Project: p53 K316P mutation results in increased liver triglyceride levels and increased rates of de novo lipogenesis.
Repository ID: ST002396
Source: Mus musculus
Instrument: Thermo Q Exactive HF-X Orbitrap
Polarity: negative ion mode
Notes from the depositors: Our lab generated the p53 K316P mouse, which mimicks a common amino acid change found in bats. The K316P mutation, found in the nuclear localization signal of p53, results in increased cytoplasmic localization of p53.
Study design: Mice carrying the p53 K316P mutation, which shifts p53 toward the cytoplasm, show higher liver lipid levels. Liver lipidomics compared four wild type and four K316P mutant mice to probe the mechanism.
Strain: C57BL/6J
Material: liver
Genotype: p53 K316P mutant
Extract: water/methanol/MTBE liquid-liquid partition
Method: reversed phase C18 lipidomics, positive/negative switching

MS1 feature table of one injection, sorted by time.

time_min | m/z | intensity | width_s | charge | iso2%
14.78 | 500.9984 | 1.1e5 | 28 | - | -
14.78 | 284.9970 | 1.1e5 | 88 | - | -
14.78 | 292.9839 | 1.1e5 | 15 | - | -
14.78 | 499.0205 | 1.1e5 | 50 | - | -
14.78 | 451.0192 | 1.0e5 | 43 | - | -
14.78 | 367.9071 | 1.0e5 | 36 | - | -
14.78 | 352.9848 | 9.1e4 | 12 | - | -
14.78 | 422.9892 | 8.8e4 | 12 | - | -
14.78 | 424.9857 | 8.5e4 | 8 | - | -
14.78 | 398.9881 | 8.4e4 | 12 | - | -
14.81 | 1536.0908 | 2.4e5 | 9 | 1 | -
14.81 | 218.7309 | 2.1e5 | 8 | - | -
14.81 | 313.0480 | 1.8e5 | 113 | - | -
14.81 | 1265.9818 | 1.8e5 | 83 | - | -
14.81 | 360.9908 | 1.2e5 | 64 | - | -
14.81 | 429.0363 | 1.1e5 | 21 | - | -
14.81 | 400.9858 | 1.0e5 | 39 | - | -
14.81 | 453.0170 | 1.0e5 | 13 | - | -
14.81 | 517.0303 | 1.0e5 | 12 | - | -
14.81 | 794.0714 | 9.1e4 | 11 | - | -
14.81 | 367.0005 | 8.6e4 | 12 | - | -
14.81 | 572.9981 | 7.6e4 | 14 | - | -
14.83 | 1716.2456 | 2.7e5 | 28 | 1 | 58
14.83 | 1472.9647 | 1.9e5 | 8 | 1 | -
14.83 | 501.0171 | 1.3e5 | 19 | - | -
14.83 | 291.0074 | 1.2e5 | 36 | - | -
14.83 | 334.9942 | 1.1e5 | 63 | - | -
14.83 | 371.0145 | 1.1e5 | 13 | - | -
14.83 | 515.0334 | 1.1e5 | 16 | - | -
14.83 | 362.9885 | 9.6e4 | 8 | - | -
14.83 | 410.9883 | 9.6e4 | 24 | - | -
14.83 | 535.0019 | 8.7e4 | 19 | - | -
14.83 | 269.0026 | 7.8e4 | 44 | - | -
14.85 | 358.9948 | 1.7e5 | 77 | - | -
14.85 | 1228.8299 | 1.3e5 | 63 | - | -
14.85 | 437.0040 | 1.2e5 | 105 | - | -
14.85 | 312.9915 | 1.1e5 | 42 | - | -
14.85 | 315.0074 | 1.1e5 | 56 | - | -
14.85 | 310.9938 | 1.0e5 | 91 | - | -
14.85 | 302.9878 | 1.0e5 | 11 | - | -
